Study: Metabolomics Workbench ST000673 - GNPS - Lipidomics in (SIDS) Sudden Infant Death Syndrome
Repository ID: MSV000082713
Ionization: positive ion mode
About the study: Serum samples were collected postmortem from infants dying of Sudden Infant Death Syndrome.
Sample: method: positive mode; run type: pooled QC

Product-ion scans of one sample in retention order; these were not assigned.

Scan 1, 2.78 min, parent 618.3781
618.375 / 999 | 88.114 / 339
531.274 / 129 | 559.171 / 83
88.077 / 27 | 119.086 / 26
397.204 / 16 | 558.168 / 10
411.182 / 9 | 557.167 / 8
263.127 / 7

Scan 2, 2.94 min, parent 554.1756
371.101 / 999 | 355.069 / 714
554.174 / 266 | 223.064 / 252
281.053 / 190 | 266.999 / 162
537.149 / 113 | 420.185 / 87
207.033 / 76 | 537.435 / 72
519.136 / 59 | 297.080 / 53
419.186 / 30 | 445.124 / 22
73.049 / 22 | 341.030 / 21

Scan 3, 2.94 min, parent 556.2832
539.258 / 999 | 373.101 / 750
357.068 / 528 | 371.100 / 264
371.226 / 219 | 355.067 / 201
159.081 / 195 | 539.147 / 173
372.103 / 169 | 283.051 / 157
223.065 / 139 | 268.999 / 135
483.199 / 132 | 225.061 / 107
266.999 / 104 | 356.074 / 98
539.440 / 93 | 224.065 / 90

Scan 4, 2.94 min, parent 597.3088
597.310 / 999 | 562.491 / 720
537.284 / 325 | 544.486 / 217
455.135 / 200 | 59.062 / 156
579.501 / 143 | 526.464 / 128
299.256 / 94 | 561.476 / 90
281.254 / 89 | 580.502 / 67
219.178 / 62 | 510.411 / 50
455.152 / 36 | 317.270 / 30
154.107 / 28 | 579.469 / 27

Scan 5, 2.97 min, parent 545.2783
435.170 / 999 | 545.279 / 472
229.002 / 314 | 183.041 / 130
379.104 / 97 | 165.030 / 44

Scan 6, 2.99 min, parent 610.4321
610.427 / 999 | 417.372 / 552
151.075 / 219 | 557.381 / 177
482.372 / 78 | 441.375 / 51
593.403 / 32 | 593.461 / 22
175.074 / 20 | 513.395 / 18
141.017 / 16 | 557.464 / 14
575.416 / 12 | 217.082 / 12
483.382 / 12 | 539.375 / 11

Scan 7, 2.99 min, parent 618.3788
618.371 / 999 | 88.113 / 301
559.170 / 131 | 531.268 / 87
88.078 / 34 | 435.168 / 28
119.085 / 26 | 545.159 / 18
307.108 / 13 | 229.000 / 13
500.157 / 12 | 397.203 / 12
558.157 / 11 | 558.173 / 11
531.311 / 10

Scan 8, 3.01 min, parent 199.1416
98.977 / 999 | 199.143 / 957
157.975 / 747 | 157.098 / 539
158.011 / 471 | 116.948 / 313
181.123 / 258 | 140.001 / 240
98.962 / 186 | 180.981 / 144
181.007 / 144 | 74.098 / 110
140.079 / 101 | 129.098 / 97
157.125 / 80 | 79.054 / 76
72.048 / 72 | 54.991 / 71

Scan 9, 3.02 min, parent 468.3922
468.396 / 999 | 283.175 / 333
451.369 / 140 | 433.373 / 113
405.377 / 63 | 133.086 / 59
89.062 / 56 | 177.113 / 43
367.268 / 39 | 415.359 / 37
195.123 / 24 | 307.301 / 24
415.339 / 23 | 307.258 / 22
451.400 / 21 | 450.328 / 21
85.032 / 19 | 239.145 / 18

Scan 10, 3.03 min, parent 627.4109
219.173 / 999 | 627.414 / 749
610.415 / 79 | 567.372 / 60
434.376 / 45 | 565.366 / 42
434.397 / 41 | 203.146 / 41
616.190 / 40 | 97.078 / 30
616.163 / 27 | 459.172 / 23

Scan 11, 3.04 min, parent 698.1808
638.157 / 999 | 698.178 / 556
594.166 / 181 | 521.140 / 107
656.173 / 80 | 498.143 / 21

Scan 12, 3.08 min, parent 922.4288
922.429 / 999 | 638.158 / 780
594.169 / 102 | 656.169 / 63
521.140 / 46

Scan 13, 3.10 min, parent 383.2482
323.226 / 999 | 383.254 / 288
341.239 / 23

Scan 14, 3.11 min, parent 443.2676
323.226 / 999 | 443.268 / 266
383.248 / 246 | 309.210 / 226
341.237 / 22

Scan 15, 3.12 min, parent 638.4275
638.428 / 999 | 59.064 / 212
621.322 / 45 | 582.245 / 28
621.351 / 19 | 581.246 / 18
294.211 / 18 | 523.445 / 18
293.208 / 16 | 621.457 / 14
582.269 / 14 | 184.072 / 13
367.287 / 11 | 354.198 / 11
621.483 / 10 | 526.174 / 9
294.190 / 7

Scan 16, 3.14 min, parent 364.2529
323.226 / 999 | 329.294 / 721
347.307 / 568 | 255.260 / 94
253.255 / 58 | 327.294 / 44
151.097 / 32 | 254.255 / 29
328.298 / 29 | 272.262 / 28
347.250 / 27 | 81.073 / 25
95.087 / 25 | 85.101 / 24
57.072 / 24 | 329.191 / 22
125.129 / 21 | 347.191 / 21

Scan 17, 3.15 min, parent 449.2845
367.283 / 999 | 449.285 / 548
389.260 / 341 | 315.221 / 112
104.992 / 104 | 307.247 / 96
59.065 / 68 | 243.018 / 54
405.276 / 45 | 389.306 / 28
408.295 / 23

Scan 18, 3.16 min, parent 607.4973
323.225 / 999 | 607.495 / 928

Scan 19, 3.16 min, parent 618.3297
618.332 / 999 | 559.169 / 132
558.164 / 16 | 500.163 / 9

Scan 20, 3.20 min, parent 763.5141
763.515 / 999 | 616.176 / 519
727.537 / 228 | 653.500 / 179
309.212 / 137 | 635.494 / 110
401.257 / 88 | 383.246 / 77
419.225 / 51 | 667.534 / 43
690.462 / 33 | 727.491 / 26
690.443 / 25 | 703.268 / 25
419.351 / 24 | 630.435 / 20
475.292 / 20 | 616.215 / 19

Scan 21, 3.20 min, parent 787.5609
787.551 / 999 | 443.265 / 733
727.542 / 245 | 309.211 / 130
667.518 / 75 | 383.248 / 56
635.493 / 56 | 653.501 / 55
401.257 / 29 | 184.071 / 25
443.343 / 19

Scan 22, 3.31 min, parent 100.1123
55.058 / 999 | 100.114 / 960
83.088 / 908 | 53.045 / 72
58.066 / 32 | 67.056 / 21

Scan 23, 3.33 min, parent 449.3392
449.336 / 999 | 59.063 / 515
414.329 / 62 | 389.248 / 35
282.160 / 20 | 393.044 / 17
88.117 / 14 | 109.103 / 12

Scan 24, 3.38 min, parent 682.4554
682.452 / 999 | 637.344 / 523
665.344 / 496 | 622.182 / 277
531.273 / 271 | 119.086 / 121
637.301 / 113 | 237.165 / 110
619.427 / 99 | 59.064 / 95
307.117 / 84 | 133.064 / 78
411.181 / 77 | 608.262 / 73
665.461 / 66 | 581.271 / 58
235.147 / 55 | 578.201 / 47

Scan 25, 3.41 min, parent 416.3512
416.357 / 999 | 398.346 / 433
399.248 / 417 | 88.114 / 117
316.298 / 105 | 283.163 / 87
339.230 / 86 | 283.261 / 73
381.375 / 58 | 399.323 / 55
299.165 / 55 | 398.319 / 46
339.247 / 40 | 363.361 / 38
174.151 / 34 | 302.287 / 28
381.342 / 23 | 119.081 / 17

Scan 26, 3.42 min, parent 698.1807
638.157 / 999 | 698.178 / 634
594.169 / 157 | 521.138 / 84
656.166 / 79

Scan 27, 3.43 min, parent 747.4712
618.314 / 999 | 747.473 / 427
562.254 / 358 | 506.194 / 335
674.382 / 275 | 276.095 / 126
600.304 / 101 | 456.215 / 99
730.449 / 88 | 730.421 / 76
488.190 / 69 | 438.192 / 62
616.177 / 57 | 294.107 / 53
177.091 / 53 | 400.156 / 52
163.110 / 45 | 674.344 / 38

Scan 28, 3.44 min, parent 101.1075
101.110 / 999 | 59.064 / 433
84.090 / 136 | 56.061 / 67
60.053 / 59 | 55.057 / 48
60.087 / 11 | 56.066 / 11

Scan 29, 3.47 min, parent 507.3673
507.367 / 999 | 297.277 / 47
490.257 / 34 | 489.433 / 30
490.213 / 20 | 426.336 / 18
373.196 / 17 | 117.101 / 17
88.117 / 13 | 447.311 / 9
433.135 / 9 | 387.284 / 9
378.098 / 9 | 357.181 / 8
85.033 / 8 | 472.220 / 8
165.089 / 6

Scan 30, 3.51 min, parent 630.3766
630.376 / 999 | 531.277 / 380
100.113 / 96 | 119.087 / 76
397.201 / 45 | 570.390 / 30
570.158 / 28 | 411.184 / 18
243.102 / 17 | 133.066 / 16
307.122 / 14 | 613.355 / 13
586.165 / 12 | 571.360 / 12
589.427 / 9

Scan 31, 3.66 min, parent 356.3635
59.063 / 999 | 356.363 / 992
339.327 / 505 | 339.221 / 211
227.130 / 180 | 339.282 / 133
88.115 / 122 | 339.193 / 105
297.283 / 91 | 165.091 / 83
283.161 / 76 | 298.302 / 74
321.314 / 74 | 100.112 / 55
339.249 / 54 | 239.152 / 45
227.107 / 44 | 257.147 / 38

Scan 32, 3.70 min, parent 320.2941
320.292 / 999 | 303.162 / 93
303.120 / 70 | 200.056 / 47
243.123 / 42 | 97.062 / 39
303.248 / 35 | 219.025 / 30
57.036 / 25 | 303.146 / 23
275.146 / 22 | 259.944 / 11

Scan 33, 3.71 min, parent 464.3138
447.287 / 999 | 464.308 / 357
74.098 / 313 | 423.323 / 152
181.024 / 141 | 429.094 / 58
446.436 / 26 | 446.401 / 26
165.086 / 26 | 343.006 / 23
88.111 / 22

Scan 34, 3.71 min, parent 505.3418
505.344 / 999 | 59.064 / 115
187.146 / 50 | 447.362 / 44
447.381 / 38 | 133.096 / 36
496.876 / 23 | 133.062 / 23
392.271 / 21 | 231.178 / 16
204.150 / 15 | 134.069 / 12
119.084 / 11 | 476.293 / 11
115.103 / 11 | 89.061 / 10

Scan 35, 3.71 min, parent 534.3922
534.387 / 999 | 88.113 / 358
439.139 / 124 | 143.152 / 79
397.042 / 65 | 369.014 / 51
427.079 / 27 | 100.111 / 20

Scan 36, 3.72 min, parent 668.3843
651.359 / 999 | 668.384 / 136
595.291 / 117 | 651.513 / 51
485.414 / 47 | 539.241 / 36
632.146 / 34 | 241.057 / 24
608.299 / 22

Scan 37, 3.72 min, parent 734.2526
616.176 / 999 | 638.156 / 315
674.236 / 157 | 734.250 / 58
594.161 / 52 | 617.190 / 38
521.134 / 37 | 656.173 / 25

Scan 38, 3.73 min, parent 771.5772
413.265 / 999 | 771.566 / 74
219.168 / 67 | 381.296 / 59
184.079 / 41 | 301.141 / 31
616.192 / 30

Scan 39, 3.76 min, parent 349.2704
349.273 / 999 | 331.956 / 83
207.148 / 45 | 296.915 / 36
149.023 / 30 | 165.100 / 27
314.931 / 25 | 181.075 / 23
296.929 / 23 | 286.899 / 23
266.224 / 22 | 332.009 / 22
332.219 / 19 | 128.952 / 18
254.904 / 17 | 332.292 / 14
314.914 / 13 | 84.088 / 13

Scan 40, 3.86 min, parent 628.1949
371.102 / 999 | 355.071 / 844
628.194 / 679 | 445.121 / 274
223.064 / 231 | 281.052 / 185
341.018 / 171 | 266.999 / 170
429.089 / 133 | 593.158 / 70
297.084 / 66 | 611.165 / 62
207.032 / 58 | 241.073 / 28
389.111 / 26 | 73.049 / 23

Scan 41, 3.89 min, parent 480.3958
88.114 / 999 | 89.117 / 439
445.365 / 415 | 329.265 / 254
463.377 / 174 | 403.350 / 154
427.358 / 142 | 417.375 / 121
421.350 / 97 | 207.036 / 96
463.342 / 89 | 463.400 / 85
283.050 / 70 | 223.167 / 62
149.028 / 58 | 281.044 / 56
297.079 / 54 | 463.142 / 51

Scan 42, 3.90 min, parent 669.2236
669.219 / 999 | 616.176 / 609
219.175 / 304 | 59.063 / 163
639.176 / 133 | 652.370 / 62
279.090 / 61 | 633.172 / 51
557.163 / 41 | 596.383 / 36
572.192 / 35 | 652.533 / 30
615.167 / 29 | 652.500 / 22
499.157 / 20 | 424.913 / 18
634.197 / 15 | 633.205 / 15

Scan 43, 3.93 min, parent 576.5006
559.472 / 999 | 576.494 / 944
279.232 / 353 | 541.462 / 160
523.451 / 51 | 558.489 / 24
447.348 / 21 | 137.134 / 20

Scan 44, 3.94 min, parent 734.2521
616.177 / 999 | 638.158 / 464
674.229 / 269 | 734.254 / 104
594.173 / 71 | 521.139 / 57
617.182 / 27

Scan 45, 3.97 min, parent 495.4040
413.268 / 999 | 477.393 / 585
445.370 / 77 | 417.367 / 47
347.331 / 39 | 301.142 / 39
460.357 / 21 | 319.295 / 21

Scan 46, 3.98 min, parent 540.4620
540.461 / 999 | 102.129 / 548
327.209 / 137 | 505.430 / 118
523.428 / 81 | 523.353 / 77
100.113 / 73 | 101.106 / 71
523.411 / 64 | 88.116 / 61
496.319 / 50 | 495.342 / 50
416.864 / 34 | 376.895 / 33
163.114 / 29 | 102.093 / 28
149.024 / 27 | 60.087 / 22

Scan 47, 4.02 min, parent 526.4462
526.443 / 999 | 88.114 / 455
341.179 / 293 | 491.444 / 239
473.434 / 129 | 327.196 / 103
509.451 / 98 | 177.113 / 96
133.087 / 69 | 295.176 / 56
509.361 / 55 | 509.413 / 43
103.041 / 40 | 375.244 / 38
509.383 / 37 | 207.127 / 32
147.068 / 28 | 413.262 / 25

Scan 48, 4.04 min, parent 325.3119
208.171 / 999 | 180.174 / 521
308.258 / 402 | 88.114 / 222
95.088 / 187 | 242.184 / 125
199.169 / 113 | 290.242 / 109
182.085 / 87 | 238.159 / 74
83.084 / 73 | 196.127 / 67
181.154 / 65 | 308.303 / 56
224.110 / 48 | 84.080 / 44
177.162 / 43 | 67.059 / 39

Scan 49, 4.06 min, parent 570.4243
570.429 / 999 | 177.089 / 175
489.468 / 131 | 385.204 / 120
553.474 / 107 | 517.445 / 73
371.229 / 70 | 517.467 / 58
133.086 / 49 | 553.490 / 41
255.220 / 40 | 89.062 / 34
553.368 / 34 | 535.489 / 33
507.483 / 33 | 265.249 / 24
339.197 / 20 | 189.166 / 20

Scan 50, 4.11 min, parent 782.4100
782.414 / 999 | 184.073 / 140
764.526 / 31 | 593.509 / 17
720.163 / 15 | 723.495 / 12
765.459 / 12 | 722.377 / 11
695.340 / 11 | 720.367 / 10
617.179 / 9 | 722.158 / 9
722.302 / 9 | 722.201 / 8
722.252 / 8 | 738.401 / 7
638.183 / 6 | 616.163 / 6

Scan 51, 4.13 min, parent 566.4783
369.353 / 999 | 566.474 / 990
88.114 / 211 | 479.371 / 69
548.375 / 55 | 147.117 / 23
461.378 / 22 | 161.130 / 22

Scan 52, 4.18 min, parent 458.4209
88.113 / 999 | 458.420 / 933
423.322 / 78 | 398.288 / 61
88.077 / 55 | 409.373 / 52
441.335 / 43 | 391.362 / 43
165.092 / 33 | 417.284 / 33
398.304 / 32 | 174.048 / 30
59.066 / 30 | 441.393 / 27
375.232 / 25 | 357.263 / 24
341.248 / 24 | 81.073 / 23

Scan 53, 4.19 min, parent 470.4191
470.415 / 999 | 100.113 / 304
421.368 / 119 | 429.306 / 102
393.255 / 100 | 453.367 / 97
435.354 / 84 | 351.260 / 78
88.113 / 77 | 453.411 / 65
410.295 / 64 | 285.179 / 58
283.180 / 57 | 417.343 / 54
453.313 / 46 | 403.358 / 46
453.350 / 40 | 435.340 / 39

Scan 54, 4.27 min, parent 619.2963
619.293 / 999 | 589.281 / 139
560.167 / 117 | 533.218 / 48
321.237 / 40 | 559.166 / 31
563.228 / 27 | 589.316 / 24
117.010 / 23 | 361.158 / 15
184.074 / 14 | 559.301 / 13
558.190 / 13 | 558.158 / 12
305.098 / 12 | 617.236 / 11
602.510 / 11 | 447.310 / 9

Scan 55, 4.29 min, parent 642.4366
642.438 / 999 | 625.416 / 720
491.341 / 473 | 606.461 / 398
357.264 / 285 | 473.330 / 270
119.087 / 150 | 211.205 / 122
607.476 / 113 | 604.434 / 107
369.228 / 71 | 467.369 / 64
582.241 / 54 | 579.428 / 54
601.429 / 42 | 598.363 / 42
518.818 / 39 | 491.310 / 38

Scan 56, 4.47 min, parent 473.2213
417.159 / 999 | 473.222 / 463
147.020 / 114 | 361.097 / 105
305.033 / 47 | 165.031 / 39
229.002 / 37 | 147.116 / 30
210.991 / 26

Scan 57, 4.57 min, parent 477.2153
417.160 / 999 | 335.178 / 652
361.098 / 478 | 279.116 / 366
271.207 / 256 | 223.052 / 205
305.034 / 199 | 215.143 / 135
243.176 / 56 | 213.165 / 51
477.219 / 49 | 159.080 / 32
193.042 / 30 | 57.073 / 27
297.128 / 25 | 147.118 / 24
205.042 / 23 | 281.131 / 22

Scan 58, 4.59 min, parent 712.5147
712.510 / 999 | 88.114 / 128
625.418 / 24 | 694.364 / 17
668.409 / 8 | 119.083 / 8
621.329 / 5

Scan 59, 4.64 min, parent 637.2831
621.310 / 999 | 509.191 / 270
565.249 / 230 | 581.255 / 64
335.174 / 32 | 622.316 / 27
219.171 / 21 | 279.113 / 21

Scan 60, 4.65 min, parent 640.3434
623.315 / 999 | 567.253 / 271
511.191 / 249 | 640.342 / 162
510.189 / 151 | 566.251 / 74
455.129 / 63 | 454.126 / 52
622.314 / 48 | 336.181 / 42
337.184 / 35 | 280.118 / 32
223.052 / 30 | 279.115 / 27
509.184 / 27 | 335.178 / 25
224.055 / 25 | 272.209 / 24
